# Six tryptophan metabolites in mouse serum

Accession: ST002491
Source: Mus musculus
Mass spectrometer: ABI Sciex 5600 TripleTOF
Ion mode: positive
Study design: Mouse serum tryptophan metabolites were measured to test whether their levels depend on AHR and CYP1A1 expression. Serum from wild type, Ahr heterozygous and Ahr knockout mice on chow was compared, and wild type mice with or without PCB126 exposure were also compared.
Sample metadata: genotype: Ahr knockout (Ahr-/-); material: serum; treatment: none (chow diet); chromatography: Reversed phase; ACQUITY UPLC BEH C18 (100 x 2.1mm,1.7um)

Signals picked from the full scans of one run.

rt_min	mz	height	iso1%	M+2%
0.87	110.008	5.2e3	-	-
0.91	147.112	2.6e3	-	-
0.95	191.076	1.3e3	-	-
0.99	158.963	8.5e3	-	-
1.04	140.068	1.0e4	-	-
1.04	156.042	3.5e3	-	-
1.04	80.947	2.0e3	-	-
1.08	203.053	1.5e5	-	-
1.08	383.117	3.4e4	-	-
1.08	118.086	3.1e4	-	-
1.08	169.057	2.9e3	-	-
1.08	205.056	2.4e3	-	-
1.08	175.118	1.8e3	-	-
1.12	257.147	2.1e4	-	-
1.12	116.071	3.2e3	-	-
1.12	427.096	1.7e3	-	-
1.25	217.068	4.0e3	-	-
1.30	79.021	5.1e4	5	8
1.30	63.997	8.1e3	-	-
1.30	236.997	2.5e3	-	-
1.30	158.117	2.1e3	-	-
1.30	613.158	2.0e3	-	-
1.38	101.003	1.4e3	-	-
1.43	72.080	3.5e3	-	-
1.51	204.123	4.6e4	11	1
1.51	169.035	4.0e3	15	-
1.56	233.982	2.1e3	-	-
1.56	205.987	1.5e3	-	-
1.60	137.045	5.5e3	8	-
1.64	150.058	1.3e4	9	7
1.64	133.031	7.0e3	6	-
1.64	335.977	4.3e3	35	9
1.69	215.016	1.0e4	6	-
1.69	437.972	3.6e3	42	-
1.73	404.174	2.3e4	21	7
1.73	280.139	9.6e3	15	3
1.73	262.128	4.5e3	14	-
1.73	194.078	1.5e3	-	-
1.77	153.040	1.1e4	7	-
1.86	182.081	8.1e4	19	-
1.86	613.157	6.4e4	-	-
1.86	165.055	5.5e4	-	-
1.86	136.075	4.4e4	-	-
1.86	307.585	3.7e4	-	-
1.86	307.083	3.4e4	-	-
1.86	290.135	1.8e4	-	-
1.86	312.112	1.0e4	-	-
1.86	147.044	8.3e3	-	-
1.86	130.050	4.3e3	-	-
1.86	556.137	2.6e3	-	-
1.86	635.139	2.2e3	-	-
1.86	484.116	2.1e3	-	-
1.86	388.108	1.7e3	-	-
1.90	248.150	9.7e3	-	-
1.90	229.154	2.1e3	-	-
1.94	455.090	4.0e3	-	-
1.94	137.045	3.9e3	-	-
2.07	160.075	4.5e4	-	-
2.12	132.101	5.3e4	8	-
2.12	86.096	1.9e4	8	-
2.12	339.155	4.0e3	24	-
2.12	154.083	1.4e3	-	-
2.16	155.081	4.9e3	-	-
2.20	218.138	2.3e4	-	-
2.25	294.154	1.8e4	12	2
2.25	276.144	9.7e3	15	2
2.25	316.136	2.8e3	-	-
2.38	262.165	3.9e3	14	-
2.55	359.102	1.6e3	-	-
2.59	173.078	2.1e3	-	-
2.68	325.090	1.7e3	16	-
3.15	243.084	2.1e3	-	-
3.20	166.086	1.2e5	-	-
3.20	120.080	9.7e4	-	-
3.20	149.059	4.2e3	-	-
3.28	329.142	5.0e3	-	-
3.50	225.074	1.8e3	10	-
3.54	220.118	1.6e4	-	-
3.54	130.086	1.6e3	-	-
3.58	231.084	1.9e3	-	-
3.63	217.104	5.4e3	9	-
3.76	232.154	2.9e4	18	-
3.84	367.151	3.6e4	-	-
3.89	205.097	8.9e4	-	-
3.89	188.070	8.4e4	-	-
3.89	146.060	7.7e3	-	-
3.89	132.080	3.6e3	-	-
4.10	521.271	1.6e3	-	-
4.10	417.217	1.6e3	-	-
4.10	224.091	1.5e3	-	-
4.10	521.020	1.5e3	64	-
4.10	417.018	1.4e3	-	-
4.19	261.131	7.9e3	-	-
4.19	284.207	1.8e3	-	-
4.19	275.110	1.8e3	-	-
4.19	239.089	1.6e3	-	-
4.32	195.081	1.0e4	11	-
4.36	231.120	4.4e3	-	-
4.40	169.085	7.2e3	-	-
4.40	151.075	5.3e3	-	-
4.40	123.080	4.5e3	7	-
4.40	228.092	2.8e3	-	-
4.40	187.096	2.2e3	-	-
4.49	173.080	1.7e3	-	-
4.53	213.073	2.8e3	-	-
4.71	305.157	7.3e3	-	-
4.71	332.074	2.5e3	-	-
4.92	246.170	9.1e3	12	-
5.01	289.126	2.0e3	-	-
5.05	211.095	2.8e3	-	-
5.14	239.089	1.8e3	-	-
5.18	599.614	6.1e4	123	-
5.22	144.102	1.4e3	11	-
5.27	245.136	1.6e3	-	-
5.31	209.078	1.8e3	-	-
5.44	227.089	1.2e4	10	-
5.44	187.096	6.6e3	8	-
5.48	319.173	5.8e3	-	-
5.53	241.105	1.4e3	-	-
5.57	333.154	1.8e3	-	-
5.61	227.089	5.7e3	-	-
5.74	209.078	2.6e4	-	-
5.74	123.080	3.0e3	11	-
5.74	141.090	1.9e3	-	-
5.74	169.086	1.9e3	-	-
5.74	258.018	1.3e3	-	-
5.83	289.162	3.9e3	13	-
5.87	285.131	1.7e4	13	-
5.87	227.128	6.1e3	-	-
5.87	245.138	3.2e3	-	-
5.87	316.060	1.6e3	-	-
5.96	363.199	7.4e3	-	-
6.00	821.368	3.4e5	-	-
6.00	547.914	2.1e5	-	-
6.00	820.866	1.8e5	-	-
6.00	847.824	7.8e3	-	-
6.00	818.751	1.9e3	-	-
6.05	285.131	9.1e3	-	-
6.09	233.091	1.5e3	-	-
6.26	197.078	3.8e3	-	-
6.26	157.085	1.7e3	-	-
6.30	333.188	4.2e3	15	-
6.30	255.120	1.5e3	-	-
6.30	253.105	1.4e3	-	-
6.35	833.875	1.4e3	-	-
6.48	241.104	2.2e4	10	-
6.48	201.112	1.3e4	9	-
6.48	447.092	6.9e3	-	-
6.52	188.070	2.0e3	16	-
6.56	166.087	1.5e3	-	-
6.61	206.081	4.2e3	-	-
6.65	241.105	9.3e3	-	-
6.65	201.112	5.3e3	-	-
6.69	451.251	4.3e3	-	-
6.69	377.215	3.6e3	17	-
6.74	269.090	3.0e3	-	-
6.78	285.131	1.8e3	-	-
6.87	241.105	4.3e4	12	-
6.87	313.061	3.1e3	-	-
6.99	495.277	2.6e3	-	-
7.04	421.240	3.2e3	24	-
7.04	299.146	1.5e3	-	-
7.08	301.119	1.4e3	-	-
7.12	347.204	2.0e3	20	-
7.17	109.101	2.4e3	-	-
7.21	267.121	2.2e3	-	-
7.34	465.267	2.4e3	22	-
7.47	130.065	2.5e3	-	-
7.47	391.230	1.7e3	21	-
7.51	211.094	4.5e4	-	-
7.51	171.101	4.3e4	-	-
7.51	125.096	2.4e4	-	-
7.51	153.091	3.9e3	-	-
7.56	283.050	5.2e3	-	-
7.56	284.056	2.2e3	-	-
7.60	267.120	1.8e3	-	-
7.64	313.162	1.2e4	-	-
7.64	311.146	4.0e3	-	-
7.64	195.099	3.6e3	-	-
7.64	509.292	2.5e3	20	-
7.64	271.154	1.5e3	-	-
7.73	255.120	6.7e4	12	2
7.73	215.128	2.3e4	13	-
7.73	233.138	8.1e3	11	-
7.73	518.181	5.5e3	-	-
7.73	509.232	4.8e3	-	-
7.73	185.115	4.7e3	-	-
7.73	327.076	3.6e3	-	-
7.73	277.102	2.1e3	-	-
7.73	269.136	1.5e3	-	-
7.73	278.196	1.5e3	-	-
7.73	197.116	1.3e3	-	-
7.77	435.256	2.2e3	17	-
7.86	313.163	1.6e4	16	-
7.86	273.170	8.5e3	-	-
7.90	977.492	1.7e4	9	-
7.90	977.241	1.7e4	74	-
7.90	977.992	8.1e3	-	-
7.90	982.988	7.2e3	-	-
7.90	976.991	6.5e3	-	-
7.90	983.238	5.9e3	-	-
7.90	983.489	3.4e3	-	-
7.90	983.739	1.6e3	-	-
7.90	988.233	1.3e3	-	-
8.07	479.283	2.1e3	16	-
8.16	466.262	3.4e3	27	11
8.16	484.272	2.7e3	29	-
8.16	502.284	2.7e3	-	-
8.16	524.265	2.1e3	33	-
8.33	267.120	1.5e3	-	-
8.38	237.110	3.9e3	-	-
8.42	614.838	6.5e3	69	-
8.59	139.111	2.0e3	-	-
8.63	496.273	2.9e3	30	-
8.63	514.284	2.3e3	-	-
8.63	554.276	1.5e3	36	-
8.76	229.144	2.4e5	14	2
8.76	269.136	2.4e5	28	2
8.76	546.212	3.9e4	41	10
8.76	537.264	2.9e4	26	-
8.76	247.154	2.7e4	18	-
8.76	171.101	1.2e4	-	-
8.76	531.247	9.3e3	51	-
8.76	515.280	8.7e3	32	-
8.76	549.221	6.6e3	41	-
8.76	125.096	6.2e3	-	-
8.76	300.066	5.9e3	-	-
8.76	559.246	5.5e3	17	-
8.76	291.118	4.9e3	-	-
8.76	836.325	3.2e3	-	-
8.76	285.107	2.9e3	-	-
8.76	211.133	2.2e3	-	-
8.76	544.215	2.2e3	-	-
8.76	266.129	1.8e3	-	-
8.76	303.073	1.6e3	-	-
8.76	273.901	1.3e3	-	-
8.89	528.200	1.5e3	-	-
8.94	313.162	2.0e3	-	-
9.20	407.279	2.6e3	-	-
9.20	447.271	1.7e3	-	-
9.28	54.009	7.2e3	-	-
9.28	341.195	1.7e3	-	-
9.45	389.269	3.5e3	26	-
9.45	371.259	2.9e3	40	-
9.50	295.152	2.4e3	-	-
9.54	480.278	3.0e4	28	9
9.54	498.289	1.4e4	28	11
9.54	538.281	1.3e4	35	10
9.54	516.299	1.1e4	30	11
9.54	462.267	4.5e3	37	9
9.54	560.262	3.0e3	28	11
9.54	353.247	1.9e3	31	-
9.54	569.211	1.5e3	-	-
9.54	554.248	1.4e3	41	17
9.54	533.326	1.3e3	24	-
9.67	223.094	4.7e3	-	-
9.67	478.262	1.7e3	36	-
9.71	407.279	5.0e3	-	-
9.71	447.272	1.8e3	-	-
9.71	371.260	1.7e3	-	-
9.76	283.152	1.0e5	14	-
9.76	243.160	2.6e4	15	2
9.76	261.170	2.2e4	-	-
9.76	306.228	3.8e3	-	-
9.76	314.082	2.6e3	-	-
9.76	466.317	2.0e3	33	-
9.76	355.108	2.0e3	-	-
9.84	496.273	4.4e3	30	-
9.84	373.273	1.5e3	22	-
9.89	514.284	1.4e4	30	20
9.89	536.265	3.7e3	31	-
9.89	328.182	3.6e3	-	-
9.93	239.126	5.0e3	-	-
9.93	430.295	1.9e3	30	-
10.02	407.280	2.6e3	23	-
10.06	225.110	6.1e3	-	-
10.06	359.258	3.0e3	-	-
10.06	185.117	2.6e3	-	-
10.15	213.110	7.9e3	11	-
10.23	211.133	1.9e3	-	-
10.23	233.115	1.8e3	-	-
10.28	377.269	5.4e4	24	-
10.28	359.259	3.9e4	-	-
10.28	417.262	2.7e4	-	-
10.28	341.248	1.4e4	-	-
10.28	972.145	2.5e3	-	-
10.28	972.033	2.3e3	109	-
10.28	971.917	1.4e3	214	-
10.32	930.268	8.1e3	-	-
10.32	930.370	6.4e3	-	-
10.32	930.167	6.0e3	-	-
10.32	930.471	4.9e3	-	-
10.32	930.068	4.0e3	123	-
10.32	383.168	3.2e3	-	-
10.32	845.701	3.0e3	-	-
10.32	845.974	2.7e3	-	-
10.32	845.606	1.9e3	-	-
10.32	846.063	1.9e3	-	-
10.32	845.518	1.4e3	-	-
10.36	373.275	4.0e3	-	-
10.36	355.262	2.6e3	-	-
10.36	327.178	2.1e3	-	-
10.40	295.152	3.1e3	12	-
10.53	373.273	6.5e3	19	-
10.53	311.147	5.1e3	-	-
10.53	988.371	2.0e3	-	-
10.53	988.703	1.7e3	-	-
10.53	988.261	1.6e3	121	-
10.53	391.283	1.5e3	22	-
10.58	970.365	9.5e3	-	-
10.58	970.477	7.8e3	-	-
10.58	970.254	7.8e3	-	-
10.58	970.587	6.6e3	-	-
10.58	970.698	6.3e3	-	-
10.58	277.041	5.1e3	-	-
10.58	970.810	5.1e3	-	-
10.58	970.919	4.0e3	-	-
10.58	971.031	2.7e3	-	-
10.58	873.530	1.7e3	-	-
10.58	972.919	1.7e3	-	-
10.58	873.429	1.7e3	-	-
10.58	431.276	1.5e3	-	-
10.58	970.143	1.5e3	-	-
10.58	873.629	1.4e3	-	-
10.58	972.807	1.4e3	92	-
10.62	407.280	3.9e4	-	-
10.62	408.284	2.3e4	-	-
10.62	447.272	1.5e4	22	-
10.62	389.269	8.0e3	26	-
10.62	371.259	2.6e3	22	-
10.62	948.580	2.1e3	-	-
10.62	948.688	1.7e3	-	-
10.66	427.194	5.5e3	-	-
10.66	383.168	3.4e3	17	-
10.71	968.474	7.3e3	-	-
10.71	968.363	5.2e3	134	-
10.71	968.808	5.1e3	-	-
10.71	968.250	2.5e3	272	-
10.71	971.142	2.2e3	-	-
10.71	968.139	2.0e3	-	-
10.71	971.253	1.7e3	-	-
10.75	373.274	1.9e3	-	-
10.79	297.167	2.5e5	26	3
10.79	257.175	1.2e5	-	-
10.79	275.186	1.2e5	-	-
10.79	593.328	2.3e4	-	-
10.79	171.101	9.7e3	-	-
10.79	259.181	3.5e3	-	-
10.84	328.098	6.9e3	20	-
10.84	320.244	5.2e3	18	-
10.84	313.140	3.3e3	-	-
10.84	331.105	1.7e3	-	-
10.88	464.284	2.0e3	26	-
10.92	982.029	3.6e3	-	-
10.92	982.477	1.4e3	-	-
10.97	357.277	1.3e3	-	-
11.01	441.210	2.7e3	-	-
11.01	213.148	1.7e3	-	-
11.01	407.279	1.6e3	-	-
11.01	401.217	1.6e3	-	-
11.05	569.212	1.9e3	43	-
11.05	375.202	1.6e3	-	-
11.05	405.263	1.3e3	-	-
11.10	462.267	1.5e4	29	-
11.10	480.278	1.2e4	29	-
11.10	498.289	1.1e4	29	11
11.10	538.280	8.7e3	31	10
11.10	560.263	2.9e3	32	-
11.14	373.274	2.8e5	31	3
11.14	355.264	1.2e5	-	-
11.14	356.267	5.8e4	-	-
11.14	391.285	5.0e4	22	3
11.14	431.277	4.3e4	-	-
11.14	516.299	1.0e4	31	15
11.14	337.253	5.1e3	21	-
11.14	977.496	2.4e3	65	-
11.14	429.259	2.2e3	-	-
11.14	533.326	1.8e3	54	-
11.14	916.498	1.5e3	-	-
11.18	397.183	1.6e4	20	4
11.18	448.782	2.5e3	-	-
11.18	549.239	2.1e3	-	-
11.18	431.218	1.7e3	-	-
11.18	244.638	1.6e3	45	-
11.22	409.184	2.0e3	-	-
11.27	466.317	2.9e3	27	-
11.31	374.277	7.3e4	11	-
11.31	355.263	6.0e4	-	-
11.31	431.278	2.8e4	-	-
11.31	819.589	1.1e4	-	-
11.35	239.126	1.8e4	-	-
11.35	503.232	3.1e3	24	-
11.35	427.246	1.6e3	-	-
11.44	359.258	3.1e3	-	-
11.44	311.147	2.5e3	-	-
11.44	369.189	1.3e3	-	-
11.48	830.576	1.2e4	-	-
11.48	542.243	3.0e3	-	-
11.53	835.531	2.0e5	-	-
11.53	353.247	1.3e5	25	-
